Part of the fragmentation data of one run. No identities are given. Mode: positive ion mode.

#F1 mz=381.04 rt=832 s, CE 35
	(311.97, 32.93%)
	(312.98, 100.00%)

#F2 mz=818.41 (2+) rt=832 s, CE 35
	(665.85, 14.49%)
	(680.00, 63.67%)
	(736.49, 74.41%)
	(777.76, 40.89%)
	(778.44, 15.99%)
	(786.58, 100.00%)
	(1065.50, 16.96%)
	(1164.47, 36.33%)
	(1165.63, 19.24%)
	(1221.48, 12.88%)

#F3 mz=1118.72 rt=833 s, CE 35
	(691.54, 100.00%)

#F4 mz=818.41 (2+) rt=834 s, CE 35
	(666.07, 18.04%)
	(680.11, 52.73%)
	(722.53, 15.61%)
	(736.49, 79.10%)
	(744.31, 18.53%)
	(777.99, 49.80%)
	(786.57, 100.00%)
	(1065.49, 15.58%)
	(1164.50, 37.38%)
	(1165.41, 17.27%)

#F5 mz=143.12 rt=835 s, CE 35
	(69.15, 4.58%)
	(71.08, 9.62%)
	(97.13, 13.84%)
	(101.11, 6.29%)
	(102.00, 87.30%)
	(107.14, 7.82%)
	(120.14, 9.23%)
	(122.47, 27.34%)
	(125.01, 100.00%)
	(134.12, 8.37%)

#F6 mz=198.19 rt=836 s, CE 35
	(69.13, 44.31%)
	(81.15, 58.40%)
	(83.11, 83.74%)
	(95.13, 46.73%)
	(97.16, 100.00%)
	(107.20, 58.54%)
	(114.08, 34.81%)
	(121.22, 46.68%)
	(128.13, 36.01%)
	(180.19, 32.03%)

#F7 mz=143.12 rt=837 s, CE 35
	(71.11, 6.94%)
	(97.13, 18.66%)
	(101.01, 4.59%)
	(102.08, 86.47%)
	(107.18, 5.66%)
	(115.08, 5.89%)
	(120.03, 5.87%)
	(122.52, 23.21%)
	(125.03, 100.00%)
	(134.21, 6.76%)

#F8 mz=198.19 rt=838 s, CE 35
	(69.11, 45.43%)
	(81.10, 77.15%)
	(83.18, 100.00%)
	(93.11, 56.98%)
	(95.12, 53.03%)
	(97.09, 92.33%)
	(100.01, 38.79%)
	(107.19, 59.28%)
	(121.14, 62.06%)
	(180.10, 45.29%)

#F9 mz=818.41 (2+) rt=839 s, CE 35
	(680.01, 53.91%)
	(736.32, 44.02%)
	(736.94, 26.51%)
	(777.75, 26.12%)
	(778.43, 11.11%)
	(786.58, 100.00%)
	(1065.48, 16.78%)
	(1164.50, 41.33%)
	(1165.55, 12.95%)
	(1221.43, 12.73%)

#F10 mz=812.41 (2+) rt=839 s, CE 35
	(667.18, 13.45%)
	(680.53, 42.11%)
	(681.45, 43.99%)
	(737.06, 59.33%)
	(737.96, 100.00%)
	(789.44, 29.25%)
	(794.68, 19.93%)
	(1165.46, 11.57%)
	(1166.47, 13.90%)
	(1167.52, 13.96%)

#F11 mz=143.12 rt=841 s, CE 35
	(71.08, 9.41%)
	(97.09, 12.99%)
	(101.10, 5.14%)
	(102.13, 79.79%)
	(107.24, 6.03%)
	(115.15, 5.72%)
	(120.03, 3.93%)
	(122.54, 22.42%)
	(125.11, 100.00%)
	(134.20, 6.48%)

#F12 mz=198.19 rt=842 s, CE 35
	(69.16, 39.53%)
	(81.20, 43.68%)
	(83.19, 85.89%)
	(93.12, 42.55%)
	(95.17, 53.17%)
	(97.06, 100.00%)
	(100.10, 37.21%)
	(107.13, 47.66%)
	(111.08, 35.06%)
	(121.25, 44.17%)

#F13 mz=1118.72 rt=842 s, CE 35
	(485.30, 31.67%)
	(489.44, 95.46%)
	(648.32, 100.00%)
	(1081.47, 75.93%)

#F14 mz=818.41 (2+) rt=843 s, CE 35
	(665.90, 13.21%)
	(679.78, 25.42%)
	(680.41, 28.52%)
	(736.51, 56.93%)
	(777.79, 36.82%)
	(778.44, 13.64%)
	(786.67, 100.00%)
	(1164.51, 37.40%)
	(1165.60, 16.00%)
	(1221.52, 15.64%)

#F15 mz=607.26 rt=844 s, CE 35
	(363.37, 9.06%)
	(395.23, 100.00%)
	(396.27, 12.38%)
	(575.09, 3.86%)

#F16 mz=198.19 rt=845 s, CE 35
	(69.17, 41.38%)
	(81.21, 39.99%)
	(83.17, 100.00%)
	(93.17, 35.74%)
	(95.20, 41.55%)
	(97.11, 80.57%)
	(100.13, 32.89%)
	(107.21, 52.49%)
	(121.17, 44.90%)
	(128.24, 29.61%)

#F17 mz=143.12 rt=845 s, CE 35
	(71.12, 8.18%)
	(97.13, 12.04%)
	(99.06, 4.76%)
	(101.98, 86.04%)
	(107.20, 4.54%)
	(115.14, 4.61%)
	(120.11, 6.95%)
	(122.57, 21.24%)
	(125.02, 100.00%)
	(131.11, 8.39%)

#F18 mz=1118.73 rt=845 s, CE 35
	(956.00, 40.31%)
	(969.63, 16.56%)
	(1067.59, 100.00%)
	(1100.75, 28.03%)

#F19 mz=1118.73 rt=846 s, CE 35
	(486.43, 100.00%)

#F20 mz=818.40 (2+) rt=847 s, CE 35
	(666.02, 18.15%)
	(680.00, 62.06%)
	(736.46, 70.80%)
	(778.01, 55.27%)
	(786.60, 100.00%)
	(801.02, 20.01%)
	(1065.42, 16.19%)
	(1164.48, 44.78%)
	(1165.54, 17.88%)
	(1221.49, 16.37%)

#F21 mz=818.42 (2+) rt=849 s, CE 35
	(679.99, 60.69%)
	(736.51, 69.73%)
	(744.53, 14.54%)
	(778.03, 57.13%)
	(786.61, 100.00%)
	(801.07, 18.84%)
	(1065.43, 17.15%)
	(1164.44, 39.21%)
	(1165.60, 19.14%)
	(1221.44, 14.20%)

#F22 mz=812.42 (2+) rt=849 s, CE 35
	(680.17, 23.06%)
	(681.10, 60.55%)
	(723.89, 18.79%)
	(737.00, 50.78%)
	(737.77, 100.00%)
	(738.48, 24.46%)
	(789.44, 36.94%)
	(1165.56, 13.68%)
	(1166.51, 13.88%)
	(1167.49, 16.72%)

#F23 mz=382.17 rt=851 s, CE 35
	(202.13, 3.69%)
	(220.07, 100.00%)
	(313.90, 92.82%)

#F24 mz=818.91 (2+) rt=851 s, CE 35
	(666.00, 20.08%)
	(680.04, 55.08%)
	(722.55, 16.41%)
	(736.57, 82.42%)
	(777.87, 44.92%)
	(778.58, 22.85%)
	(786.59, 100.00%)
	(1065.45, 17.81%)
	(1164.51, 44.26%)
	(1165.52, 25.66%)

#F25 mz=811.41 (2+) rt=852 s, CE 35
	(666.17, 14.95%)
	(680.25, 42.02%)
	(680.93, 20.57%)
	(722.86, 13.29%)
	(736.83, 100.00%)
	(737.52, 22.27%)
	(788.51, 20.73%)
	(793.70, 12.01%)
	(1164.50, 7.99%)
	(1165.50, 17.00%)

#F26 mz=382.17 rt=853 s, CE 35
	(202.17, 2.82%)
	(220.14, 60.40%)
	(313.91, 100.00%)

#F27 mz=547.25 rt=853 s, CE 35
	(202.14, 6.79%)
	(220.14, 68.51%)
	(381.91, 100.00%)
	(404.80, 11.04%)
	(473.37, 3.82%)
	(498.02, 6.59%)
	(498.84, 5.75%)
	(525.16, 6.40%)
	(533.74, 15.54%)
	(535.16, 6.04%)

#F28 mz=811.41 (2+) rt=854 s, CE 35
	(666.29, 10.03%)
	(680.26, 38.33%)
	(681.00, 15.01%)
	(722.94, 12.92%)
	(736.95, 100.00%)
	(788.52, 18.32%)
	(793.52, 8.31%)
	(1164.62, 9.93%)
	(1165.56, 13.61%)
	(1222.47, 8.53%)

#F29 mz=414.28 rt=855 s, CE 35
	(120.21, 2.83%)
	(166.17, 29.35%)
	(173.02, 9.78%)
	(249.11, 100.00%)
	(345.97, 8.54%)
	(396.32, 2.82%)

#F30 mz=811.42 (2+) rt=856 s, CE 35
	(666.24, 12.08%)
	(680.21, 47.92%)
	(680.97, 16.36%)
	(722.84, 14.89%)
	(736.76, 100.00%)
	(737.47, 37.16%)
	(788.32, 13.66%)
	(789.05, 12.59%)
	(793.56, 13.11%)
	(1165.58, 19.79%)

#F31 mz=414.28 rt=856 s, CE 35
	(120.17, 3.61%)
	(166.12, 30.49%)
	(173.00, 8.98%)
	(249.07, 100.00%)
	(345.96, 8.55%)
	(396.13, 2.10%)

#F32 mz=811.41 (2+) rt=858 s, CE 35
	(666.21, 15.82%)
	(679.80, 12.02%)
	(680.51, 53.27%)
	(722.99, 17.20%)
	(736.77, 100.00%)
	(737.45, 38.87%)
	(788.28, 17.81%)
	(793.66, 11.23%)
	(1164.63, 11.25%)
	(1165.55, 17.71%)

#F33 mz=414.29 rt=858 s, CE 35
	(120.22, 4.20%)
	(166.18, 28.78%)
	(173.05, 12.82%)
	(249.05, 100.00%)
	(345.95, 17.31%)

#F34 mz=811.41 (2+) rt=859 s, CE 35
	(666.45, 13.96%)
	(679.76, 8.91%)
	(680.48, 49.46%)
	(722.83, 9.11%)
	(736.75, 100.00%)
	(737.54, 30.27%)
	(788.32, 19.31%)
	(788.94, 9.06%)
	(793.59, 10.52%)
	(1165.55, 17.64%)

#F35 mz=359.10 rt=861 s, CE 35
	(261.11, 100.00%)
	(282.07, 2.78%)
	(341.18, 6.55%)

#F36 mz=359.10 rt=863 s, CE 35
	(261.14, 100.00%)
	(282.05, 3.05%)
	(341.17, 7.87%)

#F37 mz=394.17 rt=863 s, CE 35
	(162.11, 21.78%)
	(179.07, 32.42%)
	(248.02, 9.02%)
	(265.11, 100.00%)
	(308.22, 4.47%)
	(319.18, 9.70%)
	(376.06, 4.10%)

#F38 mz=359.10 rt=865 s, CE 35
	(261.21, 100.00%)
	(281.87, 3.34%)
	(341.11, 7.68%)

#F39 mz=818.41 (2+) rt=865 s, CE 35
	(666.08, 16.85%)
	(680.01, 56.69%)
	(722.49, 16.80%)
	(736.36, 41.48%)
	(737.00, 20.12%)
	(777.97, 52.83%)
	(786.60, 100.00%)
	(1065.49, 18.52%)
	(1164.48, 44.21%)
	(1165.59, 19.56%)

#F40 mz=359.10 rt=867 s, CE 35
	(261.12, 100.00%)
	(282.03, 3.04%)
	(341.08, 8.51%)

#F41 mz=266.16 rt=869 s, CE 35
	(222.19, 16.25%)
	(249.10, 2.53%)
	(257.75, 100.00%)

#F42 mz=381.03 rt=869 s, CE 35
	(312.00, 31.32%)
	(313.06, 100.00%)

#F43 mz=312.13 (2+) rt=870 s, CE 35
	(177.05, 2.28%)
	(179.15, 2.14%)
	(180.08, 100.00%)
	(204.05, 6.52%)
	(205.99, 3.10%)
	(246.04, 19.15%)
	(247.07, 3.11%)
	(248.07, 8.98%)
	(269.88, 14.75%)
	(283.98, 35.16%)

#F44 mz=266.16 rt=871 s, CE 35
	(202.11, 2.09%)
	(222.20, 19.10%)
	(237.98, 4.23%)
	(257.70, 100.00%)

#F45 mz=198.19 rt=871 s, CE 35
	(69.14, 50.24%)
	(81.13, 36.18%)
	(83.03, 93.85%)
	(93.03, 43.53%)
	(95.19, 50.54%)
	(97.07, 100.00%)
	(100.22, 30.66%)
	(107.13, 45.09%)
	(111.12, 28.00%)
	(121.15, 43.38%)

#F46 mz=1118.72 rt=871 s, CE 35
	(795.42, 100.00%)

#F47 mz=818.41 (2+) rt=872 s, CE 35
	(665.95, 19.37%)
	(680.02, 61.23%)
	(736.50, 68.41%)
	(777.74, 41.77%)
	(778.36, 23.00%)
	(786.57, 100.00%)
	(1065.41, 14.84%)
	(1164.46, 48.95%)
	(1165.48, 20.52%)
	(1221.58, 15.69%)

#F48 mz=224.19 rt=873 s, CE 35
	(160.99, 34.59%)
	(178.10, 31.69%)
	(183.04, 100.00%)
	(186.85, 19.13%)
	(189.10, 45.83%)
	(190.13, 15.36%)
	(197.10, 17.63%)
	(206.21, 30.08%)
	(207.13, 87.50%)
	(208.11, 21.78%)

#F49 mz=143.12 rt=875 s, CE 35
	(71.09, 7.48%)
	(97.08, 9.79%)
	(101.47, 10.38%)
	(102.16, 93.31%)
	(115.11, 5.74%)
	(120.05, 10.02%)
	(122.54, 33.91%)
	(125.14, 100.00%)
	(131.50, 6.09%)
	(134.16, 8.90%)

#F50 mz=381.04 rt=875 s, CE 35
	(311.99, 31.54%)
	(312.98, 100.00%)

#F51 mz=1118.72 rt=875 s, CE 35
	(909.10, 100.00%)

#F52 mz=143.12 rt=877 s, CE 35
	(71.12, 8.39%)
	(97.08, 12.83%)
	(99.07, 4.07%)
	(102.01, 100.00%)
	(107.20, 3.71%)
	(119.89, 3.90%)
	(122.54, 26.90%)
	(125.12, 99.90%)
	(131.44, 5.45%)
	(134.01, 4.44%)

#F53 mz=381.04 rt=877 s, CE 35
	(311.91, 31.03%)
	(312.95, 100.00%)

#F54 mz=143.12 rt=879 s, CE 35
	(71.01, 9.56%)
	(97.16, 14.12%)
	(99.17, 4.42%)
	(102.03, 94.04%)
	(107.18, 6.06%)
	(120.08, 5.84%)
	(122.65, 23.36%)
	(125.16, 100.00%)
	(131.35, 9.77%)
	(134.11, 7.53%)

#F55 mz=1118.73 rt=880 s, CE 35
	(890.19, 100.00%)

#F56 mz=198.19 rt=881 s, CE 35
	(69.11, 54.74%)
	(81.12, 51.37%)
	(83.16, 100.00%)
	(93.15, 43.36%)
	(95.16, 45.34%)
	(97.18, 99.02%)
	(100.13, 38.62%)
	(107.09, 51.61%)
	(111.05, 33.98%)
	(121.08, 54.25%)

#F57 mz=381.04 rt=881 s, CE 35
	(312.11, 41.06%)
	(313.03, 100.00%)

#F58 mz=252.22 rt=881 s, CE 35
	(86.19, 3.76%)
	(130.20, 2.45%)
	(182.22, 4.90%)
	(207.13, 100.00%)
	(210.93, 6.19%)
	(222.24, 2.46%)
	(227.66, 3.23%)
	(234.19, 6.16%)
	(235.13, 11.55%)
	(237.03, 2.96%)

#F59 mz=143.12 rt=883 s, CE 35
	(69.09, 5.71%)
	(71.07, 10.02%)
	(97.06, 22.00%)
	(102.04, 87.16%)
	(107.07, 7.03%)
	(115.14, 5.56%)
	(120.02, 5.99%)
	(122.62, 24.91%)
	(125.05, 100.00%)
	(134.17, 8.72%)

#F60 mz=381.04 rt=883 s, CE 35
	(311.97, 33.18%)
	(312.97, 100.00%)

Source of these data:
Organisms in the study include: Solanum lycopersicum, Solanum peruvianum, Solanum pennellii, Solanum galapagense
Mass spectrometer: LTQ-FT (Thermo Fisher Scientific)
This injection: organism: Solanum lycopersicum; cultivar: Furikoma; tissue: fruit
Data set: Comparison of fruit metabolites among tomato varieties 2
